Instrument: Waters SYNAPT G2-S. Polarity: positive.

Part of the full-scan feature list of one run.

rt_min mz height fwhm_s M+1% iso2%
11.74 637.963 4.6e2 16 - -
11.74 189.052 4.3e2 181 - -
11.74 272.152 3.9e2 48 - -
11.74 269.209 3.7e2 41 - -
11.74 133.077 3.5e2 188 - -
11.74 137.071 2.8e2 132 - -
11.82 271.188 8.5e2 104 - -
11.82 162.103 8.0e2 168 - -
11.82 425.134 7.6e2 36 - -
11.82 125.071 6.4e2 257 - -
11.82 478.834 5.6e2 64 - -
11.82 153.103 5.2e2 91 - -
11.82 108.081 4.9e2 188 - -
11.82 350.254 3.6e2 76 - -
11.82 289.067 3.5e2 145 - -
11.82 163.122 3.5e2 40 - -
11.82 150.092 3.3e2 48 - -
11.82 845.691 3.2e2 68 - -
11.82 844.782 3.2e2 61 - -
11.82 838.831 3.1e2 28 - -
11.82 207.123 3.0e2 48 - -
11.82 468.806 2.3e2 64 - -
11.88 371.125 4.7e2 20 - -
11.88 350.259 3.3e2 48 - -
11.88 188.118 3.2e2 84 - -
11.88 151.097 3.2e2 41 - -
11.88 175.097 3.0e2 44 - -
11.88 354.893 2.9e2 56 - -
11.88 180.102 2.7e2 23 - -
11.88 192.113 2.7e2 36 - -
11.88 379.904 2.6e2 28 - -
11.88 336.130 2.6e2 28 - -
11.88 180.067 2.5e2 59 - -
11.88 308.207 2.4e2 44 - -
11.88 388.394 2.3e2 36 - -
11.88 192.175 2.2e2 31 - -
11.94 355.151 6.8e2 31 - -
11.94 377.119 6.4e2 84 - -
11.94 178.123 5.6e2 59 - -
11.94 187.096 5.3e2 56 - -
11.94 157.086 4.9e2 44 - -
11.94 302.078 4.3e2 116 - -
11.94 147.092 4.3e2 241 - -
11.94 164.107 4.1e2 168 - -
11.94 241.104 3.6e2 64 - -
11.94 165.102 3.6e2 203 - -
11.94 181.110 3.4e2 35 - -
11.94 191.129 3.2e2 107 - -
11.94 705.507 3.1e2 44 - -
11.94 190.109 3.0e2 96 - -
11.94 171.063 2.4e2 64 - -
11.94 494.811 2.0e2 23 - -
12.02 201.073 1.3e3 96 - -
12.02 485.301 1.0e3 28 - -
12.02 333.094 7.7e2 92 - -
12.02 469.327 7.2e2 23 - -
12.02 489.196 3.6e2 61 - -
12.02 361.241 3.3e2 44 - -
12.02 192.138 3.1e2 92 - -
12.02 353.209 3.1e2 44 - -
12.02 167.093 2.6e2 44 - -
12.07 669.965 4.7e2 16 - -
12.07 262.112 3.4e2 96 - -
12.07 362.150 2.6e2 104 - -
12.15 130.065 6.4e2 212 - -
12.15 376.218 4.4e2 216 - -
12.15 172.153 3.6e2 68 - -
12.15 187.145 3.0e2 44 - -
12.15 708.802 3.0e2 64 - -
12.15 165.140 2.8e2 44 - -
12.15 834.746 2.2e2 43 - -
12.21 803.652 3.8e2 36 - -
12.21 154.098 3.1e2 72 - -
12.21 317.137 3.1e2 31 - -
12.21 421.142 3.0e2 35 - -
12.21 199.095 3.0e2 144 - -
12.21 152.063 2.1e2 28 - -
12.21 386.839 2.1e2 40 - -
12.29 632.112 2.1e3 12 - -
12.29 109.076 7.6e2 220 - -
12.29 201.112 5.0e2 48 - -
12.29 277.104 4.6e2 212 - -
12.29 149.108 4.4e2 84 - -
12.29 698.771 3.0e2 51 - -
12.29 373.217 2.8e2 23 - -
12.29 231.100 2.4e2 61 - -
12.29 152.082 2.3e2 84 - -
12.29 175.084 1.9e2 31 - -
12.29 376.258 1.9e2 41 - -
12.35 633.112 1.7e3 12 - -
12.35 110.072 8.2e2 220 - -
12.35 111.093 7.8e2 44 - -
12.35 172.112 3.2e2 160 - -
12.35 289.151 3.1e2 43 - -
12.40 425.135 4.1e2 20 - -
12.40 733.543 3.1e2 31 - -
12.40 251.045 2.1e2 28 - -
12.40 357.115 2.0e2 59 - -
12.48 144.081 6.8e2 232 - -
12.48 733.534 3.7e2 31 - -
12.48 504.850 3.2e2 76 - -
12.48 152.023 2.3e2 40 - -
12.48 291.159 1.9e2 20 - -
12.54 243.121 1.4e3 127 - -
12.54 610.184 1.3e3 52 - -
12.54 761.564 7.3e2 33 47 -
12.54 136.087 5.1e2 144 - -
12.54 192.114 3.8e2 60 - -
12.54 274.097 3.4e2 56 - -
12.54 745.590 3.2e2 28 - -
12.54 251.126 3.1e2 28 - -
12.54 175.123 3.0e2 40 - -
12.54 705.500 2.9e2 21 - -
12.54 292.069 2.3e2 44 - -
12.54 104.071 2.1e2 28 - -
12.54 698.984 2.0e2 28 - -
12.54 705.529 1.8e2 40 - -
12.62 261.131 1.2e3 240 - -
12.62 175.133 6.5e2 104 - -
12.62 151.123 5.1e2 233 - -
12.62 163.123 3.7e2 40 - -
12.62 231.119 3.6e2 31 - -
12.62 273.131 2.8e2 100 - -
12.62 141.984 2.8e2 36 - -
12.62 232.169 2.7e2 68 - -
12.62 165.049 2.6e2 79 - -
12.62 307.191 1.7e2 28 - -
12.68 158.097 1.1e3 208 - -
12.68 150.128 7.0e2 84 - -
12.68 203.129 2.9e2 64 - -
12.68 156.081 2.9e2 63 - -
12.68 206.129 2.7e2 40 - -
12.76 137.108 1.0e3 225 - -
12.76 255.121 5.1e2 40 - -
12.76 107.061 4.8e2 155 - -
12.76 377.123 4.5e2 60 - -
12.76 250.178 4.5e2 44 - -
12.76 761.574 4.0e2 31 - -
12.76 138.092 3.9e2 72 - -
12.76 283.224 3.7e2 56 - -
12.76 166.109 3.6e2 136 - -
12.76 454.829 3.4e2 96 - -
12.76 136.049 2.3e2 25 - -
12.76 100.076 1.9e2 48 - -
12.81 176.118 5.3e2 216 - -
12.81 400.820 4.0e2 84 - -
12.81 421.236 3.8e2 36 - -
12.81 299.107 2.6e2 36 - -
12.87 708.509 1.6e3 15 - -
12.87 111.092 8.7e2 221 - -
12.87 164.119 6.4e2 128 - -
12.87 148.113 5.3e2 253 - -
12.87 274.168 4.8e2 20 - -
12.87 401.141 2.9e2 72 - -
12.87 246.104 1.9e2 36 - -
12.87 421.223 1.7e2 16 - -
12.95 123.092 1.6e3 237 - -
12.95 483.179 9.2e2 23 - -
12.95 150.103 8.5e2 200 - -
12.95 227.126 5.4e2 79 - -
12.95 285.132 4.7e2 60 - -
12.95 164.143 4.4e2 117 - -
12.95 167.118 4.2e2 135 - -
12.95 430.244 3.6e2 28 - -
12.95 421.147 3.4e2 33 - -
12.95 187.145 3.2e2 40 - -
12.95 536.165 3.2e2 15 - -
12.95 533.216 2.6e2 28 - -
12.95 375.250 2.3e2 31 - -
12.95 181.134 2.2e2 20 - -
12.95 166.135 2.0e2 25 - -
13.01 331.209 8.8e2 168 - -
13.01 415.151 5.7e2 20 - -
13.01 313.162 4.6e2 53 - -
13.01 168.113 3.2e2 161 - -
13.01 182.191 3.1e2 128 - -
13.01 149.071 2.2e2 33 - -
13.09 467.204 1.9e3 25 - -
13.09 138.103 1.2e3 233 - -
13.09 218.108 8.0e2 237 - -
13.09 174.103 3.9e2 56 - -
13.14 248.871 1.2e3 71 - -
13.14 301.162 8.9e2 233 - -
13.14 107.967 8.3e2 43 - -
13.14 123.941 7.8e2 48 - -
13.14 243.942 7.2e2 24 - -
13.14 264.844 7.0e2 20 - -
13.14 447.902 6.2e2 24 - -
13.14 399.176 5.1e2 36 - -
13.14 395.890 4.9e2 35 - -
13.14 229.106 4.7e2 148 - -
13.14 245.137 4.7e2 35 - -
13.14 488.876 4.2e2 17 - -
13.14 469.822 2.8e2 24 - -
13.22 146.980 1.7e3 28 - -
13.22 216.923 1.5e3 35 - -
13.22 420.883 1.4e3 20 - -
13.22 352.897 1.3e3 20 - -
13.22 368.871 1.3e3 20 - -
13.22 682.793 1.2e3 15 - -
